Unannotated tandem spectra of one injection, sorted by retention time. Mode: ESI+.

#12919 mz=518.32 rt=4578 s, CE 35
[
183.95 -- 100
501.43 -- 50
500.49 -- 22
185.04 -- 20
]

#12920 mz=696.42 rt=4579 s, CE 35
[
662.61 -- 100
679.20 -- 81
309.38 -- 55
517.57 -- 45
500.31 -- 39
356.08 -- 37
518.91 -- 36
663.31 -- 35
651.23 -- 33
638.37 -- 28
605.69 -- 26
277.31 -- 26
647.30 -- 25
364.46 -- 24
679.88 -- 22
623.10 -- 22
652.18 -- 19
256.05 -- 18
]

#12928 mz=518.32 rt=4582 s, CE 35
[
184.07 -- 100
500.40 -- 62
]

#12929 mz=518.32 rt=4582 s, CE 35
[
183.96 -- 100
501.28 -- 74
184.98 -- 25
]

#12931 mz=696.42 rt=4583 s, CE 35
[
679.50 -- 100
678.88 -- 88
535.35 -- 43
609.18 -- 33
650.83 -- 29
665.33 -- 26
622.99 -- 26
443.42 -- 24
417.63 -- 24
637.22 -- 23
664.49 -- 22
598.89 -- 20
481.36 -- 19
309.37 -- 16
338.50 -- 16
662.50 -- 16
313.05 -- 15
638.35 -- 15
]

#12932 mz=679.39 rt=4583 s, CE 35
[
662.27 -- 100
309.37 -- 53
334.58 -- 32
662.98 -- 28
633.63 -- 27
644.09 -- 26
613.84 -- 23
621.74 -- 22
324.89 -- 22
550.19 -- 21
620.39 -- 15
452.34 -- 13
665.55 -- 12
489.13 -- 11
505.63 -- 11
542.30 -- 10
500.43 -- 10
254.97 -- 10
]

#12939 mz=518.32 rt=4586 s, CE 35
[
183.98 -- 100
501.44 -- 62
185.05 -- 24
500.31 -- 13
]

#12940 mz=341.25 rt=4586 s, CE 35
[
325.18 -- 100
307.26 -- 4
]

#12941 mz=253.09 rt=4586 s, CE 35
[
236.05 -- 100
205.95 -- 54
218.08 -- 25
150.97 -- 15
151.98 -- 11
226.14 -- 9
175.99 -- 7
207.97 -- 5
239.04 -- 5
145.96 -- 4
187.95 -- 4
198.24 -- 4
129.92 -- 4
128.93 -- 3
194.08 -- 3
224.20 -- 3
190.03 -- 2
177.88 -- 2
]

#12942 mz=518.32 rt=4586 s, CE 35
[
183.93 -- 100
502.39 -- 70
185.05 -- 44
185.94 -- 26
501.67 -- 15
503.23 -- 3
372.20 -- 3
500.28 -- 2
]

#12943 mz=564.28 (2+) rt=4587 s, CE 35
[
482.23 -- 100
473.38 -- 65
555.34 -- 62
400.18 -- 23
981.31 -- 21
482.88 -- 15
963.47 -- 11
400.95 -- 8
391.26 -- 7
546.48 -- 6
817.43 -- 5
982.46 -- 5
799.50 -- 4
391.95 -- 4
964.47 -- 3
464.57 -- 3
545.43 -- 2
]

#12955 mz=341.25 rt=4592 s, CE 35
[
325.22 -- 100
307.22 -- 4
]

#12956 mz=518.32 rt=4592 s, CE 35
[
502.35 -- 100
183.99 -- 90
184.99 -- 44
186.00 -- 29
503.36 -- 3
500.39 -- 3
]

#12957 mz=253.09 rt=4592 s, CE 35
[
236.05 -- 100
205.92 -- 56
218.02 -- 30
151.12 -- 27
151.95 -- 26
175.93 -- 7
226.16 -- 6
239.09 -- 5
187.98 -- 5
208.24 -- 5
145.99 -- 5
207.58 -- 4
253.07 -- 3
210.03 -- 3
212.14 -- 3
128.80 -- 3
183.10 -- 3
130.01 -- 2
]

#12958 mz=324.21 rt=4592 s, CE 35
[
268.11 -- 100
212.01 -- 3
]

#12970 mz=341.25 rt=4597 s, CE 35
[
325.19 -- 100
307.17 -- 4
]

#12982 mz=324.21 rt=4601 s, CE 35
[
268.17 -- 100
212.06 -- 3
]

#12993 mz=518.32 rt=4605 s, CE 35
[
183.95 -- 100
500.38 -- 55
]

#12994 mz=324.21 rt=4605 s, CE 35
[
268.13 -- 100
212.10 -- 3
]

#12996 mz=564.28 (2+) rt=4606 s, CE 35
[
482.39 -- 100
555.20 -- 47
473.23 -- 38
981.43 -- 18
400.32 -- 17
963.40 -- 11
391.35 -- 8
546.55 -- 7
545.73 -- 6
400.94 -- 4
817.52 -- 3
473.89 -- 3
799.31 -- 3
547.37 -- 3
818.63 -- 3
964.57 -- 3
475.49 -- 3
982.53 -- 3
]

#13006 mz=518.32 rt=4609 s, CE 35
[
184.00 -- 100
500.39 -- 60
]

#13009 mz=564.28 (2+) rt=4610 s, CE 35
[
482.37 -- 100
473.41 -- 49
555.38 -- 48
981.40 -- 28
546.03 -- 17
963.34 -- 13
391.37 -- 11
400.32 -- 11
945.47 -- 10
817.34 -- 6
982.56 -- 6
505.24 -- 4
860.79 -- 4
309.51 -- 3
515.13 -- 3
946.40 -- 3
799.61 -- 3
824.57 -- 2
]

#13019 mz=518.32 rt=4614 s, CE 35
[
183.98 -- 100
500.38 -- 65
]

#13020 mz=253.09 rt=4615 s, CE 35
[
236.06 -- 100
206.00 -- 47
150.91 -- 28
151.96 -- 27
218.09 -- 23
226.04 -- 16
252.95 -- 12
239.01 -- 10
208.12 -- 10
176.04 -- 8
194.11 -- 6
161.82 -- 4
190.02 -- 4
145.95 -- 4
188.11 -- 4
121.96 -- 4
129.99 -- 3
224.10 -- 3
]

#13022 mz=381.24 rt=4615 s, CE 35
[
363.22 -- 100
308.34 -- 10
364.31 -- 5
293.13 -- 5
353.36 -- 4
345.11 -- 3
357.64 -- 3
303.29 -- 2
]

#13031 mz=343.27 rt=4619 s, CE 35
[
325.21 -- 100
307.17 -- 4
]

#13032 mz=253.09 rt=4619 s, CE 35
[
235.99 -- 100
205.99 -- 59
150.90 -- 37
151.95 -- 28
217.97 -- 24
253.18 -- 17
176.03 -- 12
239.12 -- 9
145.90 -- 9
208.02 -- 8
188.08 -- 6
194.05 -- 5
226.10 -- 5
128.95 -- 5
172.06 -- 4
212.08 -- 4
130.04 -- 4
180.19 -- 3
]

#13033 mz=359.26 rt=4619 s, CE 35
[
341.26 -- 100
265.22 -- 12
251.11 -- 10
323.37 -- 9
122.76 -- 3
345.39 -- 3
268.80 -- 3
273.27 -- 3
278.31 -- 2
287.20 -- 2
228.25 -- 2
]

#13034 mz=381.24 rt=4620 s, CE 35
[
363.24 -- 100
308.02 -- 5
335.43 -- 5
364.39 -- 4
353.35 -- 3
340.15 -- 2
]

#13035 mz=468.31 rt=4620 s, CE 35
[
450.32 -- 100
183.99 -- 34
451.10 -- 4
]

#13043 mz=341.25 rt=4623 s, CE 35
[
325.23 -- 100
307.26 -- 4
]

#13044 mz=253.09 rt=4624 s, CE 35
[
235.98 -- 100
205.94 -- 46
150.92 -- 32
151.96 -- 31
217.97 -- 29
226.16 -- 12
145.95 -- 10
239.06 -- 9
253.05 -- 8
208.08 -- 8
176.05 -- 6
171.95 -- 5
200.05 -- 4
189.99 -- 4
238.04 -- 3
197.96 -- 3
162.00 -- 3
188.03 -- 3
]

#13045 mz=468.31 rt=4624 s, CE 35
[
450.32 -- 100
184.06 -- 30
]

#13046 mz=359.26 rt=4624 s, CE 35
[
341.17 -- 100
251.13 -- 9
197.07 -- 6
323.26 -- 6
315.25 -- 5
120.90 -- 4
247.23 -- 3
259.26 -- 3
285.14 -- 3
137.10 -- 3
265.27 -- 3
342.12 -- 2
253.13 -- 2
]

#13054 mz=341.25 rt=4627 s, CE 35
[
325.22 -- 100
307.20 -- 3
]

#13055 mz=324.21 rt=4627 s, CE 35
[
268.10 -- 100
212.03 -- 4
]

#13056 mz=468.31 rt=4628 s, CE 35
[
450.35 -- 100
184.05 -- 41
]

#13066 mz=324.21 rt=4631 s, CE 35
[
268.15 -- 100
211.99 -- 3
305.98 -- 2
]

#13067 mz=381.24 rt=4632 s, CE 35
[
363.22 -- 100
364.28 -- 8
308.39 -- 6
339.74 -- 3
345.07 -- 3
323.16 -- 2
293.26 -- 2
]

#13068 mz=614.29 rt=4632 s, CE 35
[
555.17 -- 100
350.25 -- 78
596.47 -- 71
551.21 -- 71
578.21 -- 71
307.19 -- 70
523.86 -- 49
287.05 -- 42
567.86 -- 41
572.29 -- 40
597.13 -- 40
572.90 -- 37
570.26 -- 34
479.28 -- 33
456.20 -- 27
556.39 -- 27
442.73 -- 27
581.44 -- 26
]

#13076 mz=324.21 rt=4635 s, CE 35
[
268.12 -- 100
212.09 -- 4
]

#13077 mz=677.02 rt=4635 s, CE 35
[
658.67 -- 100
496.99 -- 88
569.05 -- 63
659.43 -- 63
627.00 -- 59
634.40 -- 56
366.27 -- 52
633.27 -- 48
335.08 -- 46
343.54 -- 39
398.72 -- 37
533.47 -- 37
578.02 -- 36
588.46 -- 34
623.22 -- 34
271.19 -- 33
591.10 -- 32
505.05 -- 31
]

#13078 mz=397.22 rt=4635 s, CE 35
[
379.36 -- 100
378.52 -- 27
361.19 -- 10
306.84 -- 9
351.32 -- 8
303.35 -- 7
249.49 -- 7
267.01 -- 6
321.09 -- 5
271.10 -- 5
247.27 -- 5
323.14 -- 5
269.18 -- 5
380.33 -- 4
227.16 -- 4
229.27 -- 4
252.87 -- 4
356.07 -- 4
]

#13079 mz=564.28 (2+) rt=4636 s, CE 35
[
482.39 -- 100
473.43 -- 39
555.20 -- 38
400.30 -- 20
981.51 -- 13
546.00 -- 12
963.47 -- 6
400.94 -- 6
391.38 -- 5
546.89 -- 4
964.53 -- 4
817.25 -- 4
555.84 -- 3
799.36 -- 3
309.49 -- 2
528.43 -- 2
982.36 -- 2
]

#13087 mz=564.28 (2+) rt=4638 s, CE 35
[
482.34 -- 100
473.39 -- 55
555.32 -- 29
981.45 -- 14
400.29 -- 11
391.27 -- 8
982.47 -- 7
546.33 -- 5
963.35 -- 5
545.46 -- 5
401.09 -- 3
799.45 -- 2
528.28 -- 2
]

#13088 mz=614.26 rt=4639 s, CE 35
[
555.31 -- 100
596.32 -- 46
572.46 -- 40
581.02 -- 33
556.29 -- 32
257.13 -- 31
554.37 -- 18
349.22 -- 16
451.28 -- 15
327.30 -- 15
341.44 -- 15
542.38 -- 15
308.37 -- 14
306.29 -- 14
605.32 -- 13
510.22 -- 12
398.38 -- 12
412.26 -- 12
]

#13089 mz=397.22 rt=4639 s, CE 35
[
379.31 -- 100
378.45 -- 9
219.04 -- 5
254.79 -- 5
354.97 -- 5
291.16 -- 5
361.13 -- 5
319.46 -- 5
158.96 -- 4
351.12 -- 4
271.29 -- 4
268.95 -- 4
237.23 -- 4
260.76 -- 4
370.32 -- 3
355.82 -- 3
226.69 -- 3
160.89 -- 3
]

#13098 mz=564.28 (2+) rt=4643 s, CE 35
[
482.27 -- 100
473.32 -- 57
555.30 -- 36
400.40 -- 15
981.27 -- 12
963.37 -- 6
391.40 -- 5
964.45 -- 5
817.45 -- 4
546.13 -- 3
982.08 -- 2
982.68 -- 2
546.87 -- 2
483.23 -- 2
]

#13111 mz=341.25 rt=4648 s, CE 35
[
325.22 -- 100
307.23 -- 3
]

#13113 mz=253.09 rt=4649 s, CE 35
[
235.98 -- 100
206.03 -- 50
217.95 -- 34
151.98 -- 27
150.97 -- 24
239.04 -- 11
226.01 -- 10
207.94 -- 10
193.92 -- 8
175.84 -- 7
145.98 -- 7
253.09 -- 7
187.88 -- 6
129.96 -- 5
190.13 -- 5
180.15 -- 4
162.03 -- 4
172.16 -- 3
]

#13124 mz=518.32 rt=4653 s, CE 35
[
500.32 -- 100
183.97 -- 30
]

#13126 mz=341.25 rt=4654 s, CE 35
[
325.19 -- 100
307.20 -- 3
]

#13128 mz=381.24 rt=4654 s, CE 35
[
363.27 -- 100
291.04 -- 7
364.29 -- 6
308.33 -- 6
371.79 -- 4
321.14 -- 3
353.01 -- 3
337.61 -- 3
293.32 -- 2
235.28 -- 2
350.11 -- 2
]

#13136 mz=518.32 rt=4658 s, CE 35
[
500.37 -- 100
183.97 -- 34
]

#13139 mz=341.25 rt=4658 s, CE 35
[
325.21 -- 100
307.16 -- 4
]

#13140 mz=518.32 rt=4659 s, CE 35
[
501.46 -- 100
500.49 -- 41
184.00 -- 39
185.07 -- 7
]

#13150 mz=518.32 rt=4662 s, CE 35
[
500.36 -- 100
184.01 -- 40
]

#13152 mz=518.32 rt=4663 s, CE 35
[
501.37 -- 100
183.97 -- 34
500.52 -- 28
185.00 -- 6
]

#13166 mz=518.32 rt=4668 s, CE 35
[
501.44 -- 100
184.00 -- 43
500.52 -- 38
185.07 -- 7
]

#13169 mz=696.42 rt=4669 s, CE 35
[
678.43 -- 100
354.92 -- 79
337.32 -- 38
664.56 -- 35
679.15 -- 31
605.52 -- 28
587.32 -- 26
637.48 -- 24
397.94 -- 22
263.03 -- 21
379.64 -- 21
640.37 -- 21
313.41 -- 20
245.30 -- 19
660.34 -- 18
369.97 -- 17
421.10 -- 17
646.26 -- 16
]

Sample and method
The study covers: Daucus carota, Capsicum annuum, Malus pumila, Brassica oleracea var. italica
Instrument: LTQ-FT (Thermo Fisher Scientific)
Sample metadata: organism: Capsicum annuum; isolate: KDRI2022_SE62_KP009; tissue: fruit
Project: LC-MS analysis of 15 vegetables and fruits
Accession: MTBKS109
